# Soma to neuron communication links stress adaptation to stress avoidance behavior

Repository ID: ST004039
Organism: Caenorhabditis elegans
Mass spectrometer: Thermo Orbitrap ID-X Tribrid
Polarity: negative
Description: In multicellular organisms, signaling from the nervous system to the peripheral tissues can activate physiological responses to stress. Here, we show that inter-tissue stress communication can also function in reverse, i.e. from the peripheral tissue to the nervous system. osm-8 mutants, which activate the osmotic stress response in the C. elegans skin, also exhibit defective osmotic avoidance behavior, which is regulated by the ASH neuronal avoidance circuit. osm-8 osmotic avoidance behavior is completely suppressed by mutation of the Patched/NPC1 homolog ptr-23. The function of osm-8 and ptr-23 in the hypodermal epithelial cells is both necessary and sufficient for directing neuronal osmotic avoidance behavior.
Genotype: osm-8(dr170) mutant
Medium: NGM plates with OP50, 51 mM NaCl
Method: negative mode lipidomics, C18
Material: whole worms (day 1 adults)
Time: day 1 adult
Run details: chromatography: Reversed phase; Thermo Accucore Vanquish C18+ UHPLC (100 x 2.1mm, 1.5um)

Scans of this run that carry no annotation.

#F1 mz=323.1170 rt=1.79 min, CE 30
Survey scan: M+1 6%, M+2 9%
[150.989, 999]
[323.119, 72]

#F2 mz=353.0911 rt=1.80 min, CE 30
[59.014, 999]
[94.181, 414]
[123.379, 487]

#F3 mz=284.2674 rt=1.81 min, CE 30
[58.930, 81]
[59.014, 156]
[120.988, 93]
[284.268, 999]

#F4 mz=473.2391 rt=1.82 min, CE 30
[59.014, 999]
[84.909, 196]
[87.009, 233]

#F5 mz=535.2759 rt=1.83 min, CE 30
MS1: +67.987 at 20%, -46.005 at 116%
[59.014, 999]
[87.009, 817]
[218.936, 507]
[303.234, 489]

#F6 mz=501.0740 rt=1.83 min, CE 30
[59.014, 559]
[61.989, 388]
[284.974, 783]
[353.040, 422]
[451.849, 402]
[501.074, 999]

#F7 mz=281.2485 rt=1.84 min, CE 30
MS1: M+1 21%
[185.009, 15]
[281.248, 999]

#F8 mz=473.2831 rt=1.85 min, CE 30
[59.014, 272]
[87.009, 56]
[256.854, 43]
[473.283, 999]

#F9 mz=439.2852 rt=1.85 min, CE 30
[61.988, 314]
[179.853, 144]
[197.851, 172]
[210.825, 149]
[395.297, 262]
[421.101, 255]
[422.001, 141]
[439.288, 999]

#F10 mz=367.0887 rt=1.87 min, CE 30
[59.014, 145]
[69.012, 159]
[78.886, 151]
[130.173, 157]
[151.092, 143]
[158.077, 182]
[250.288, 160]
[367.088, 999]

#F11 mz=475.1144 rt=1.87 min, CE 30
[57.995, 93]
[59.014, 999]
[113.060, 134]
[217.002, 147]
[277.218, 313]
[278.224, 141]

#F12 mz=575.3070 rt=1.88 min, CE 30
[61.988, 146]
[75.108, 113]
[183.940, 133]
[245.057, 98]
[277.217, 999]
[293.194, 106]
[450.429, 98]
[502.295, 270]

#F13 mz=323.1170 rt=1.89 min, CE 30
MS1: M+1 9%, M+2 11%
[150.989, 999]
[168.999, 143]
[323.117, 80]

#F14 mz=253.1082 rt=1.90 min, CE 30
[61.977, 252]
[204.140, 255]
[209.155, 999]

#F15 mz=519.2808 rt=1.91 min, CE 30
[59.014, 999]
[73.887, 830]
[127.831, 916]
[347.936, 834]
[410.287, 866]

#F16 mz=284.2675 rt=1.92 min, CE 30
[59.014, 164]
[201.079, 100]
[235.960, 95]
[284.268, 999]

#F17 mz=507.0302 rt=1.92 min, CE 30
[58.952, 121]
[59.014, 174]
[61.988, 379]
[281.249, 350]
[284.974, 999]

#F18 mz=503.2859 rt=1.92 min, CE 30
[59.014, 999]
[100.934, 357]
[405.323, 311]
[441.813, 258]

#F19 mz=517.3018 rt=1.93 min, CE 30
[58.262, 381]
[59.014, 999]
[65.733, 452]
[221.401, 434]
[356.529, 443]

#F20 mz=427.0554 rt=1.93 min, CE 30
[59.014, 503]
[66.938, 218]
[87.009, 204]
[97.877, 242]
[213.947, 191]
[256.294, 208]
[427.056, 999]

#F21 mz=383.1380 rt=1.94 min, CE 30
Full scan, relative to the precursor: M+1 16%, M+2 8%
[59.014, 109]
[150.989, 999]
[323.117, 520]

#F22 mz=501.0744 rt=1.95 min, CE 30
[59.014, 646]
[61.989, 318]
[140.167, 249]
[163.034, 295]
[284.976, 508]
[320.653, 236]
[353.039, 648]
[402.754, 227]
[403.473, 252]
[501.076, 999]

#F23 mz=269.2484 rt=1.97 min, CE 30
[269.143, 29]
[269.178, 80]
[269.213, 999]
[269.249, 202]

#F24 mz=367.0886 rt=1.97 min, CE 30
[54.584, 116]
[60.287, 107]
[67.692, 105]
[94.390, 123]
[113.645, 108]
[165.876, 130]
[367.091, 999]

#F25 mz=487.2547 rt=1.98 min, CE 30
[59.014, 999]
[87.008, 415]
[91.874, 317]
[97.066, 462]
[165.885, 317]
[220.877, 344]
[364.883, 359]

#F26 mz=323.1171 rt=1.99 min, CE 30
[59.014, 368]
[150.989, 999]
[185.109, 222]
[247.039, 240]

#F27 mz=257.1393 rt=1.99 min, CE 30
[83.050, 249]
[87.009, 623]
[125.885, 229]
[153.091, 295]
[257.141, 999]

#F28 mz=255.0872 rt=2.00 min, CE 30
[87.009, 999]
[173.046, 720]
[205.176, 538]

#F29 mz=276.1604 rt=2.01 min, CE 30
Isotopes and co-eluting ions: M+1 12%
[63.069, 201]
[82.802, 177]
[98.360, 181]
[261.269, 188]
[276.160, 999]

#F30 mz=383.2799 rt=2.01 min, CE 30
[59.014, 772]
[87.009, 590]
[150.989, 877]
[383.278, 999]

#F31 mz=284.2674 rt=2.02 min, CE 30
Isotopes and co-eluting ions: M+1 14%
[59.014, 149]
[199.114, 98]
[284.267, 999]

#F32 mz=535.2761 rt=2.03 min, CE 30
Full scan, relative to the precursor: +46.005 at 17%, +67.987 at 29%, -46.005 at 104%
[59.014, 999]
[59.532, 506]
[74.544, 519]
[83.746, 526]
[90.609, 499]
[167.470, 558]
[265.815, 515]
[280.873, 506]

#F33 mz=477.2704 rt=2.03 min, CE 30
[57.034, 374]
[59.014, 999]
[61.988, 615]
[73.030, 412]
[99.045, 334]
[113.061, 595]
[443.086, 320]

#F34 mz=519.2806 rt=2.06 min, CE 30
[57.035, 481]
[59.014, 999]
[61.988, 706]
[97.066, 458]
[105.916, 373]

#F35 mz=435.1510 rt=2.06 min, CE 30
[59.014, 184]
[61.988, 94]
[71.051, 88]
[86.926, 109]
[87.009, 91]
[119.028, 78]
[359.011, 149]
[372.962, 92]
[435.153, 999]

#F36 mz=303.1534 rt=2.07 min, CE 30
[59.014, 999]
[87.009, 364]
[215.960, 185]
[284.974, 387]
[303.151, 195]

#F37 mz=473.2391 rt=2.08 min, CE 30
[59.014, 999]
[78.082, 144]
[152.806, 134]
[277.218, 237]
[288.763, 162]
[454.847, 157]

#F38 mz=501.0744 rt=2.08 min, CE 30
[57.989, 419]
[59.014, 826]
[61.988, 696]
[160.161, 320]
[284.975, 689]
[303.234, 693]
[304.364, 353]
[353.040, 600]
[501.073, 999]

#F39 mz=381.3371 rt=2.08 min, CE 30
[55.746, 191]
[59.014, 257]
[142.325, 182]
[163.502, 178]
[217.005, 595]
[227.555, 198]
[381.342, 999]

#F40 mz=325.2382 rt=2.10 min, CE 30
[205.098, 305]
[325.238, 999]

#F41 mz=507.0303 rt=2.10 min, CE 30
[61.988, 179]
[207.092, 81]
[281.249, 124]
[284.974, 999]

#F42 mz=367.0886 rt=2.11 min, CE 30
[281.767, 133]
[337.873, 128]
[351.059, 192]
[367.090, 999]

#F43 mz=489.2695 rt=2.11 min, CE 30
[59.014, 999]
[61.988, 418]
[87.009, 627]
[179.067, 422]
[237.781, 436]
[283.112, 482]
[286.122, 384]
[408.294, 395]
[430.044, 424]
[489.273, 736]

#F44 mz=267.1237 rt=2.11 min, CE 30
[202.878, 794]
[223.206, 999]

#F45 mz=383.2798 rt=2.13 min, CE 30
[59.014, 999]
[87.009, 533]
[219.040, 532]
[233.157, 490]
[383.275, 928]

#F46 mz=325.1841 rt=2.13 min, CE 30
[59.014, 161]
[111.985, 115]
[232.237, 133]
[325.186, 999]

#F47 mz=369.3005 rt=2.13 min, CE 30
[59.014, 644]
[80.047, 492]
[126.931, 432]
[177.096, 999]
[324.928, 533]

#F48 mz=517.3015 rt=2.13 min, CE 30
[59.014, 999]
[61.988, 681]
[114.887, 375]
[378.046, 324]
[462.870, 352]

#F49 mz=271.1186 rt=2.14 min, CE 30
[59.014, 297]
[83.050, 182]
[141.056, 395]
[271.121, 999]

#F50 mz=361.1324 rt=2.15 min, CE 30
[57.035, 127]
[59.014, 727]
[97.065, 117]
[299.097, 162]
[361.133, 999]

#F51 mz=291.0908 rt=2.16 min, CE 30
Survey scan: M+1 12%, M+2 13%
[59.014, 314]
[61.988, 307]
[269.855, 180]
[291.091, 999]

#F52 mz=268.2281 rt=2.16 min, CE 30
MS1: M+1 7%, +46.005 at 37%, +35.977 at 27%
[52.223, 868]
[70.942, 999]
[101.528, 913]
[157.893, 911]

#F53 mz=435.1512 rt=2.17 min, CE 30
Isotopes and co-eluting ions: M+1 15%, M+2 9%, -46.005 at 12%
[59.014, 80]
[97.066, 50]
[351.060, 45]
[359.013, 107]
[375.046, 52]
[419.120, 37]
[435.152, 999]

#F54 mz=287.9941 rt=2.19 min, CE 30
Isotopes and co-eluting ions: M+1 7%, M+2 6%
[59.014, 999]
[203.973, 68]
[227.973, 163]
[228.980, 65]

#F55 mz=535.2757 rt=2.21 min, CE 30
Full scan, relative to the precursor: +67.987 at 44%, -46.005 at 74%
[59.014, 781]
[61.988, 999]
[75.019, 629]
[97.066, 707]
[111.080, 586]
[238.898, 499]
[280.237, 833]

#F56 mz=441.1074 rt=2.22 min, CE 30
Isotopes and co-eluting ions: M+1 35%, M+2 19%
[59.014, 97]
[293.069, 74]
[357.015, 137]
[425.078, 999]
[426.077, 82]
[429.230, 70]
[441.110, 103]

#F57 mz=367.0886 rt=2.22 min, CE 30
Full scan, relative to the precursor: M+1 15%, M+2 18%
[118.916, 49]
[217.003, 57]
[351.059, 192]
[367.089, 999]

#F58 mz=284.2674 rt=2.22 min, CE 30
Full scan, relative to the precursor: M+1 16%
[59.014, 162]
[105.009, 87]
[254.275, 81]
[273.968, 92]
[284.267, 999]

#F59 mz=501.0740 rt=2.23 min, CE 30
[59.014, 358]
[61.988, 84]
[136.119, 82]
[214.049, 106]
[284.976, 238]
[303.234, 999]
[304.238, 375]
[353.038, 299]
[501.075, 326]

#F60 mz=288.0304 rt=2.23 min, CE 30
[59.014, 999]
[136.934, 54]
[203.974, 101]
[227.974, 175]

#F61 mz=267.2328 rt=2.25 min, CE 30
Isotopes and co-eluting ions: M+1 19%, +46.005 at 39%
[88.681, 46]
[267.233, 999]

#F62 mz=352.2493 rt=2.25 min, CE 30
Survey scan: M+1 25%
[59.014, 999]

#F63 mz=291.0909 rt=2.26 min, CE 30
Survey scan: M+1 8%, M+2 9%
[59.014, 999]
[70.716, 675]
[147.308, 767]
[162.742, 737]
[171.473, 806]
[188.245, 833]
[193.266, 696]

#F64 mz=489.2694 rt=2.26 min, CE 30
[59.014, 999]
[61.988, 464]
[66.080, 451]
[87.009, 616]
[120.900, 467]
[135.888, 458]
[283.112, 638]
[313.177, 443]
[386.860, 488]
[489.272, 605]

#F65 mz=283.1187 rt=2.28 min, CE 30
[70.054, 999]

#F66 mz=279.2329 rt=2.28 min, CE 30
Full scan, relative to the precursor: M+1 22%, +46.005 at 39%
[59.014, 103]
[64.885, 85]
[279.233, 999]

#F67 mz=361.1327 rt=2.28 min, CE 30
[59.014, 393]
[61.988, 110]
[66.968, 92]
[99.044, 110]
[103.069, 116]
[361.133, 999]

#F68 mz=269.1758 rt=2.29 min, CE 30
[59.014, 745]
[269.177, 999]

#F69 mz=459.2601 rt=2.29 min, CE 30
[59.014, 999]
[81.925, 340]
[107.979, 371]
[113.061, 481]

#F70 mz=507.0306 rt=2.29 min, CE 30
[59.014, 300]
[61.988, 250]
[68.995, 153]
[100.904, 142]
[281.246, 140]
[284.975, 999]
[286.831, 165]
[361.205, 139]

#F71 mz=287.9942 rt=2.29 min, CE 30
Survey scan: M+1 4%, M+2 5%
[59.014, 999]
[180.019, 50]
[203.973, 98]
[227.975, 167]

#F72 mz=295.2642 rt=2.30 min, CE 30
[128.029, 888]
[131.885, 999]
[208.146, 971]

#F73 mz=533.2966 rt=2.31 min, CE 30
[61.233, 715]
[71.532, 771]
[74.388, 801]
[100.934, 780]
[103.292, 707]
[129.223, 841]
[160.259, 999]
[217.241, 780]
[246.669, 718]
[292.010, 743]

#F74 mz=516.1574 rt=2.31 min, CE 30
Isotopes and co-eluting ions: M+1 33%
[61.988, 999]
[111.082, 261]
[293.308, 237]

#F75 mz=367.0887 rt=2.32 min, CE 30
[54.517, 49]
[61.645, 53]
[95.231, 44]
[351.060, 90]
[367.089, 999]

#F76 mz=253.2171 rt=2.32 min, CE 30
[209.155, 414]
[253.217, 999]

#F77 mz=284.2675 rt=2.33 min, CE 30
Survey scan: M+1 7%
[51.866, 87]
[59.014, 246]
[74.458, 88]
[284.267, 999]

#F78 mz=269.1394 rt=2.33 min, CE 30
[225.224, 999]

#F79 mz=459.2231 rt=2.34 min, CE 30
[54.840, 290]
[56.297, 279]
[59.014, 999]
[70.191, 282]
[235.305, 279]
[303.468, 272]
[459.227, 635]

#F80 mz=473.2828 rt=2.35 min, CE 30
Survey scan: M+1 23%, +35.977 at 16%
[59.014, 166]
[445.063, 28]
[473.283, 999]

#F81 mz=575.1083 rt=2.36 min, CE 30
[63.066, 596]
[88.062, 647]
[108.939, 478]
[243.963, 634]
[284.976, 999]
[403.049, 569]

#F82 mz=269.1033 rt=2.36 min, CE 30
[269.065, 68]
[269.177, 95]
[269.213, 999]
[269.250, 435]

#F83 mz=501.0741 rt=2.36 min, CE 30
[59.014, 286]
[127.024, 53]
[259.243, 83]
[260.248, 65]
[284.975, 170]
[303.233, 999]
[304.235, 442]
[353.039, 186]
[501.071, 290]

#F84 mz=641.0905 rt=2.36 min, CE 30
[94.997, 999]
[284.975, 911]
[378.321, 437]

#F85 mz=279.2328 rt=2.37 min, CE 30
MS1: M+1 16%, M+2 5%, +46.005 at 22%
[59.837, 120]
[279.233, 999]

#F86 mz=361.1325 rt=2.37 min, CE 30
[59.014, 372]
[87.009, 104]
[97.066, 113]
[99.045, 99]
[353.294, 100]
[361.133, 999]

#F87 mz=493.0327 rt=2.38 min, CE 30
[59.014, 934]
[61.988, 451]
[112.986, 538]
[123.964, 317]
[284.975, 999]
[433.011, 887]

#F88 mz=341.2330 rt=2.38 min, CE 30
[54.402, 367]
[68.538, 325]
[72.232, 299]
[83.479, 272]
[336.226, 330]
[341.236, 999]

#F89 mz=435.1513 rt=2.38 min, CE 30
[54.019, 256]
[59.014, 999]
[81.998, 286]
[97.065, 271]
[284.976, 266]
[414.282, 286]

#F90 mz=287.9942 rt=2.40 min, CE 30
[59.014, 999]
[142.965, 67]
[186.867, 68]
[227.973, 110]

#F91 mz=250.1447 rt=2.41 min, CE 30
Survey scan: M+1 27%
[70.085, 77]
[102.404, 70]
[140.770, 64]
[217.298, 65]
[250.145, 999]

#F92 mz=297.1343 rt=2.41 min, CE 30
[59.014, 999]

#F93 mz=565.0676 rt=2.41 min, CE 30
[66.369, 948]
[77.804, 885]
[87.008, 999]
[217.499, 769]
[501.341, 938]

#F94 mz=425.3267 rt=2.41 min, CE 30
[59.014, 453]
[61.988, 396]
[255.782, 365]
[425.328, 999]

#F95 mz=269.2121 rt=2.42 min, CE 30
[72.993, 93]
[269.213, 999]

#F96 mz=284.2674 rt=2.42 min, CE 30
[59.014, 145]
[92.064, 110]
[215.861, 93]
[284.267, 999]

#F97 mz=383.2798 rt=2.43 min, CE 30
[59.014, 776]
[88.948, 477]
[114.883, 503]
[225.009, 688]
[339.232, 999]
[383.278, 919]

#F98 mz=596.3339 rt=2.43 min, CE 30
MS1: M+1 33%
[155.034, 136]
[221.154, 92]
[233.168, 106]
[362.174, 115]
[375.181, 402]
[407.169, 91]
[596.335, 999]

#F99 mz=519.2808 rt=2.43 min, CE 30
[59.014, 999]
[113.061, 475]
[225.827, 499]
[402.977, 433]
[499.937, 431]

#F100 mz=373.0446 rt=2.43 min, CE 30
[59.014, 975]
[87.009, 254]
[225.009, 280]
[357.013, 999]
